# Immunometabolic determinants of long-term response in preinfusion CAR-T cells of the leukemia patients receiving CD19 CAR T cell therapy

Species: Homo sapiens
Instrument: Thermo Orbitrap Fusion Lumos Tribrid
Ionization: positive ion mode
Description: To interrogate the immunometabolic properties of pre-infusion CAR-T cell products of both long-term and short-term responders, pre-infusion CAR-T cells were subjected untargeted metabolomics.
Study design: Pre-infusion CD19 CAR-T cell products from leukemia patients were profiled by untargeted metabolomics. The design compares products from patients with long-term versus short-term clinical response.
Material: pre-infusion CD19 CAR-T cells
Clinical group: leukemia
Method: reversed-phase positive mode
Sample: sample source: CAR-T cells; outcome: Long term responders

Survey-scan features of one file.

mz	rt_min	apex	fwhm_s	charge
158.0811	0.34	2.2e5	48	-
173.0920	0.37	4.2e5	47	-
183.0765	0.37	2.5e5	29	-
197.1172	0.38	2.0e5	46	-
160.0604	0.39	2.0e5	48	-
113.0345	0.40	9.4e5	9	-
131.0522	0.40	7.2e5	5	-
137.0650	0.40	4.8e5	46	-
269.9778	0.40	1.7e5	48	-
199.0966	0.40	1.7e5	44	-
139.0501	0.41	5.4e5	39	-
169.0607	0.41	2.7e5	47	-
390.1121	0.41	1.9e5	21	-
227.2007	0.42	2.0e5	48	-
123.1168	0.43	4.4e5	4	-
137.1324	0.44	1.0e6	7	-
129.0658	0.47	6.7e5	5	-
130.0498	0.48	8.0e5	2	-
114.0549	0.49	7.8e5	6	-
109.1011	0.49	6.2e5	3	-
268.1041	0.49	2.6e5	46	-
138.0661	0.49	2.0e5	10	-
120.0556	0.50	1.7e5	46	-
173.1284	0.51	4.5e5	48	-
113.1073	0.52	9.3e5	11	-
270.2423	0.52	2.8e5	50	-
107.9504	0.52	2.5e5	49	-
113.9636	0.53	1.6e6	11	-
123.1168	0.53	4.0e5	5	-
122.0192	0.53	2.3e5	44	-
137.1324	0.54	1.0e6	5	-
127.0390	0.54	6.5e5	50	-
131.0522	0.54	6.2e5	4	-
121.0841	0.55	1.9e5	49	-
114.0549	0.57	7.4e5	2	-
109.1011	0.57	5.9e5	21	-
462.1467	0.57	3.4e5	42	-
610.1839	0.57	2.2e5	41	-
125.0363	0.58	4.5e5	9	-
137.1324	0.59	1.0e6	4	-
113.0345	0.59	8.5e5	18	-
143.0339	0.60	2.8e5	39	-
536.1653	0.62	4.4e5	47	1
201.1234	0.62	2.5e5	48	-
123.1168	0.64	3.8e5	15	-
137.1324	0.65	1.1e6	4	-
125.0363	0.65	5.1e5	7	-
137.0708	0.65	2.0e5	14	-
371.0792	0.68	3.3e5	46	-
145.1336	0.69	2.8e5	48	-
114.0549	0.70	7.3e5	16	-
286.9890	0.70	2.3e5	46	-
137.1324	0.71	1.0e6	10	-
135.9453	0.71	8.2e5	17	-
131.0522	0.71	5.8e5	12	-
167.0815	0.71	1.8e5	48	-
126.0549	0.72	5.6e5	7	-
199.1330	0.72	1.9e5	48	-
168.0655	0.72	1.9e5	41	-
113.1072	0.73	7.6e5	8	-
163.9402	0.73	5.2e5	48	-
116.9661	0.73	4.9e5	48	-
152.0340	0.73	1.7e5	6	-
107.0005	0.74	4.9e5	2	-
125.0364	0.74	4.4e5	9	-
127.0754	0.74	4.2e5	12	-
227.2191	0.75	1.0e6	36	-
102.9702	0.75	9.5e5	2	-
375.0955	0.76	7.3e5	50	-
135.9453	0.76	7.3e5	5	-
178.2859	0.76	3.5e5	7	-
246.2329	0.76	3.3e5	26	-
232.9230	0.76	1.9e5	7	-
255.2319	0.76	1.7e5	48	-
268.9784	0.77	8.4e5	51	-
167.0127	0.77	2.2e5	6	-
100.0243	0.78	1.0e6	2	-
159.0138	0.78	2.5e5	6	-
242.9948	0.78	2.3e5	5	-
155.0302	0.78	1.8e5	4	-
142.0349	0.79	6.9e5	6	-
132.0141	0.79	4.4e5	6	-
123.0403	0.79	4.2e5	6	-
187.1078	0.79	4.2e5	48	-
255.9389	0.79	1.7e5	5	-
138.0273	0.79	1.7e5	4	-
382.9284	0.79	1.7e5	5	-
241.9997	0.80	1.4e6	5	1
118.0862	0.80	1.4e6	4	-
216.9506	0.80	1.3e6	7	1
106.0040	0.80	1.3e6	4	1
223.9890	0.80	1.2e6	6	1
133.9989	0.80	7.1e5	7	-
202.9705	0.80	6.8e5	5	-
286.9585	0.80	5.2e5	5	-
184.9697	0.80	4.4e5	7	-
115.0114	0.80	3.1e5	6	-
261.0055	0.80	3.1e5	5	1
208.9549	0.80	3.1e5	5	-
102.0130	0.80	2.7e5	4	-
170.0298	0.80	2.6e5	6	-
161.0294	0.80	2.5e5	5	-
215.9934	0.80	2.4e5	4	-
400.9388	0.80	2.4e5	4	-
149.9529	0.80	2.3e5	7	-
119.0189	0.80	2.3e5	5	-
288.9554	0.80	2.3e5	5	-
171.0138	0.80	2.1e5	7	-
473.4409	0.80	2.0e5	28	-
202.0884	0.80	2.0e5	11	-
207.9856	0.80	2.0e5	6	-
118.9839	0.80	1.8e5	3	-
158.0028	0.81	1.5e6	5	-
102.9702	0.81	1.3e6	5	-
143.9969	0.81	1.1e6	7	-
130.0079	0.81	9.4e5	5	-
152.0361	0.81	9.1e5	7	-
114.9875	0.81	6.6e5	5	-
201.9738	0.81	6.5e5	5	-
147.0252	0.81	5.4e5	6	-
147.0139	0.81	3.4e5	6	-
148.9761	0.81	3.3e5	7	-
169.0460	0.81	3.2e5	8	-
114.0035	0.81	3.2e5	6	-
124.0243	0.81	2.9e5	5	-
234.9614	0.81	2.8e5	6	-
123.0138	0.81	2.8e5	6	-
134.9868	0.81	2.8e5	4	-
192.9774	0.81	2.4e5	5	-
102.0219	0.81	2.2e5	6	-
287.9594	0.81	2.1e5	4	-
249.9257	0.81	2.0e5	6	-
151.9497	0.81	1.8e5	5	-
145.0680	0.82	5.8e5	4	-
120.0236	0.82	4.6e5	6	-
120.9808	0.82	3.6e5	7	-
106.9919	0.82	2.9e5	5	-
174.0247	0.82	2.7e5	6	-
148.0186	0.82	2.4e5	5	-
107.4759	0.82	1.9e5	3	-
192.9845	0.82	1.9e5	5	-
182.9025	0.83	6.6e5	4	-
229.0016	0.83	4.0e5	48	-
239.9667	0.83	3.6e5	7	-
130.0862	0.83	2.8e5	5	-
154.9074	0.83	1.7e5	4	-
178.2828	0.84	4.1e5	5	-
220.9346	0.85	1.1e6	3	-
827.8415	0.86	1.5e6	2	-
140.0681	0.86	1.5e6	5	-
691.8666	0.86	1.4e6	2	-
657.8730	0.86	1.4e6	3	-
424.8967	0.86	1.3e6	3	-
764.8334	0.86	1.2e6	3	-
696.8462	0.86	1.1e6	3	-
628.8587	0.86	1.0e6	3	-
492.8839	0.86	1.0e6	3	-
832.8206	0.86	1.0e6	2	-
356.9091	0.86	9.0e5	3	-
560.8712	0.86	8.8e5	3	-
998.8114	0.86	7.7e5	2	-
342.9295	0.86	4.0e5	2	-
1020.8061	0.87	1.5e6	4	-
929.8223	0.87	1.4e6	4	1
725.8601	0.87	1.4e6	3	-
793.8474	0.87	1.3e6	2	-
861.8346	0.87	1.3e6	2	1
895.8287	0.87	1.3e6	3	-
759.8539	0.87	1.2e6	2	-
963.8158	0.87	1.2e6	2	-
1031.8007	0.87	1.1e6	3	-
699.8541	0.87	8.3e5	3	-
665.8610	0.87	7.2e5	2	-
801.8356	0.87	6.9e5	2	-
835.8286	0.87	6.5e5	3	-
350.9871	0.87	5.4e5	3	-
631.8672	0.87	4.4e5	2	-
196.9614	0.87	3.9e5	2	-
733.8482	0.88	7.8e5	3	-
937.8103	0.88	6.5e5	2	-
1131.7795	0.88	6.3e5	2	-
237.1463	0.88	6.1e5	2	-
1099.7889	0.88	5.4e5	2	-
1167.7777	0.88	5.2e5	2	-
859.8322	0.89	7.9e5	3	-
1292.4210	0.90	1.7e6	2	-
1255.2509	0.90	1.4e6	3	-
1179.1090	0.90	1.2e6	2	-
1337.7448	0.90	1.2e6	3	-
723.8585	0.90	9.5e5	3	-
472.9021	0.90	8.9e5	4	-
655.8705	0.90	7.4e5	3	-
1029.7976	0.90	7.3e5	3	-
181.0836	0.90	7.1e5	3	-
153.0270	0.90	5.5e5	3	-
1383.2378	0.91	1.7e6	2	2
1484.7143	0.91	1.6e6	2	-
1111.1224	0.91	1.6e6	2	-
1048.4596	0.91	1.6e6	2	-
540.8888	0.91	1.6e6	4	-
1424.7173	0.91	1.5e6	3	-
1116.4458	0.91	1.4e6	3	-
567.3905	0.91	1.4e6	3	-
1365.3986	0.91	1.4e6	2	-
975.1485	0.91	1.3e6	2	-
1184.4327	0.91	1.3e6	2	-
1088.7929	0.91	1.3e6	4	-
1252.4207	0.91	1.3e6	2	-
1224.4328	0.91	1.2e6	2	-
1066.1300	0.91	1.2e6	2	-
1360.0714	0.91	1.2e6	3	-
1189.4226	0.91	9.9e5	2	-
108.3122	0.91	9.6e5	2	-
689.8643	0.91	9.3e5	3	-
1043.4702	0.91	9.2e5	2	-
1156.7790	0.91	9.0e5	3	-
1323.7365	0.91	8.4e5	2	-
927.8200	0.91	8.3e5	3	-
924.8014	0.91	8.2e5	3	-
1063.7941	0.91	8.0e5	3	-
1289.2436	0.91	7.8e5	2	-
185.0422	0.91	6.4e5	3	-
244.9236	0.92	1.5e6	4	-
1302.7327	0.92	1.2e6	3	-
462.8616	0.92	1.0e6	3	-
258.8994	0.92	9.4e5	4	-
235.1306	0.93	7.9e5	7	-
193.0835	0.94	9.7e5	6	-
167.0678	0.94	8.2e5	9	-
153.0522	0.94	7.5e5	6	-
541.1210	0.95	1.1e6	6	-
154.0475	0.95	9.0e5	6	-
281.1908	0.95	8.8e5	6	-
202.0888	0.95	8.4e5	6	-
185.9904	0.96	1.3e6	2	-
164.0083	0.96	1.3e6	2	-
538.7056	0.97	1.7e6	2	-
364.8294	0.97	1.7e6	3	-
169.9857	0.97	1.7e6	2	-
400.9840	0.97	1.2e6	2	-
518.9457	0.97	1.1e6	2	-
424.7852	0.97	1.1e6	2	-
522.9874	0.97	1.0e6	3	-
124.9375	0.97	9.3e5	3	-
158.9219	0.97	9.0e5	4	-
344.8446	0.98	1.6e6	3	-
131.1178	0.99	1.4e6	6	-
462.8064	0.99	1.1e6	3	-
520.7647	0.99	7.2e5	2	-
524.8064	1.00	1.1e6	3	-
278.8809	1.00	9.0e5	4	-
126.0219	1.00	6.7e5	3	-
244.8964	1.00	5.7e5	2	-
582.7651	1.00	5.4e5	2	-
420.8220	1.00	4.0e5	2	-
216.0631	1.00	2.0e5	3	-
501.0056	1.00	1.9e5	2	-
124.0523	1.01	1.6e6	4	-
742.7420	1.01	1.2e6	3	-
398.8396	1.01	7.5e5	3	-
862.7000	1.01	6.5e5	2	-
764.7238	1.01	6.1e5	2	-
132.0655	1.01	5.5e5	178	-
283.0191	1.01	4.1e5	7	-
518.7985	1.01	4.0e5	3	-
311.9834	1.01	4.0e5	2	-
360.8840	1.01	3.8e5	3	-
638.7570	1.01	3.4e5	3	-
214.0062	1.01	3.1e5	2	-
121.1012	1.01	2.8e5	178	-
170.0423	1.02	1.4e6	3	-
192.0244	1.02	1.1e6	3	-
600.8016	1.02	1.1e6	3	-
280.0921	1.02	9.0e5	4	-
209.0727	1.02	6.1e5	3	-
131.0523	1.02	5.7e5	19	-
240.9250	1.02	5.5e5	5	-
580.9996	1.02	5.2e5	3	-
1002.8747	1.02	4.4e5	2	-
664.9816	1.02	3.8e5	3	-
720.7597	1.02	3.4e5	2	-
400.0507	1.02	3.2e5	3	-
784.9406	1.02	2.6e5	2	-
152.0318	1.02	2.5e5	2	-
518.9996	1.02	2.3e5	4	-
419.0563	1.02	9.8e5	5	-
461.0410	1.02	9.4e5	5	-
325.0272	1.02	9.2e5	3	-
115.0388	1.02	9.1e5	2	-
882.9170	1.02	8.7e5	3	-
113.0344	1.02	8.6e5	5	-
860.9350	1.02	5.7e5	5	-
139.1116	1.02	4.9e5	178	-
143.0339	1.02	3.4e5	178	-
113.0232	1.02	3.3e5	177	-
838.9536	1.02	3.2e5	4	-
444.9864	1.02	3.2e5	3	-
980.8926	1.02	3.1e5	3	-
221.0423	1.02	3.0e5	3	-
463.0380	1.02	2.8e5	5	-
165.0909	1.02	2.4e5	115	-
102.0549	1.02	2.2e5	5	-
117.0659	1.02	2.0e5	6	-
274.9905	1.02	2.0e5	3	-
117.0546	1.02	2.0e5	42	-
778.9330	1.02	1.9e5	3	-
1078.8695	1.02	1.8e5	4	-
140.0705	1.02	1.8e5	23	-
149.0961	1.02	1.7e5	20	-
162.1124	1.03	1.6e6	3	-
165.0757	1.03	1.3e6	3	-
621.0180	1.03	1.2e6	4	1
183.0864	1.03	1.2e6	4	-
903.1333	1.03	8.7e5	3	-
147.0652	1.03	6.8e5	4	-
129.0545	1.03	5.9e5	4	-
139.0753	1.03	5.1e5	177	-
219.0475	1.03	5.1e5	6	-
881.1512	1.03	4.4e5	3	-
196.9611	1.03	4.2e5	5	-
658.9738	1.03	4.1e5	5	-
111.0440	1.03	4.0e5	30	-
183.1745	1.03	3.9e5	85	-
127.0752	1.03	3.9e5	6	-
185.1901	1.03	3.7e5	38	-
517.0324	1.03	3.2e5	5	-
740.9767	1.03	3.0e5	4	-
619.1990	1.03	2.9e5	3	-
143.1067	1.03	2.9e5	83	-
176.1394	1.03	2.6e5	4	-
958.9121	1.03	2.4e5	4	-
149.0598	1.03	2.1e5	31	-
150.0445	1.03	1.8e5	47	-
305.0846	1.03	1.7e5	3	-
178.2872	1.03	1.7e5	5	-
417.1717	1.04	1.6e6	3	-
783.1751	1.04	1.5e6	3	1
167.0554	1.04	1.2e6	178	-
125.0233	1.04	1.1e6	4	-
197.0656	1.04	8.4e5	4	-
183.0530	1.04	7.2e5	3	-
539.0152	1.04	5.4e5	5	-
113.0596	1.04	4.8e5	30	-
169.0859	1.04	3.1e5	145	-
242.2016	1.04	2.7e5	51	-
202.0887	1.04	2.4e5	9	-
1001.1089	1.04	2.3e5	3	-
1121.0690	1.04	2.1e5	2	-
214.0921	1.04	2.0e5	3	-
633.1015	1.04	2.0e5	3	-
161.0444	1.04	2.0e5	6	-
181.0860	1.04	2.0e5	28	-
165.1637	1.04	1.9e5	42	-
227.2008	1.04	1.7e5	28	-
149.0449	1.05	1.6e6	178	-
131.0814	1.05	1.4e6	2	-
404.1763	1.05	7.7e5	3	-
124.0393	1.05	7.4e5	39	-
197.1536	1.05	5.1e5	127	-
153.0910	1.05	4.1e5	136	-
341.1080	1.05	3.8e5	3	-
141.0546	1.05	2.9e5	163	-
181.1224	1.05	2.9e5	39	-
193.1224	1.05	2.6e5	58	-
718.9946	1.05	2.5e5	4	-
510.0069	1.05	2.5e5	3	-
211.1328	1.05	2.2e5	31	-
532.9967	1.05	2.2e5	4	-
495.0422	1.05	2.1e5	3	-
413.0373	1.05	1.7e5	8	-
199.1693	1.06	1.6e6	177	-
447.0678	1.06	9.9e5	4	-
324.0592	1.06	7.3e5	4	-
125.0363	1.06	5.5e5	9	-
346.0413	1.06	4.6e5	4	-
171.1379	1.06	4.6e5	91	-
125.0961	1.06	3.5e5	178	-
157.0859	1.06	3.0e5	114	-
511.0143	1.06	3.0e5	4	-
111.0804	1.06	2.9e5	147	-
159.0763	1.06	2.5e5	57	-
158.0811	1.06	2.3e5	42	-
358.1346	1.06	2.3e5	4	-
185.1174	1.06	2.2e5	18	-
255.2319	1.06	2.1e5	38	-
122.0600	1.06	2.1e5	31	-
652.9553	1.06	1.7e5	2	-
114.0661	1.06	1.6e5	5	-
137.1324	1.07	1.1e6	7	-
126.0549	1.07	5.1e5	8	-
113.0709	1.07	4.6e5	178	-
113.0344	1.08	9.5e5	4	-
363.0900	1.08	9.2e5	5	1
489.1146	1.08	7.7e5	4	-
114.0549	1.08	6.7e5	9	1
167.0485	1.08	4.7e5	4	-
155.1067	1.08	3.3e5	155	-
157.1223	1.08	3.2e5	131	-
163.1481	1.08	3.1e5	130	-
135.0440	1.08	2.9e5	30	-
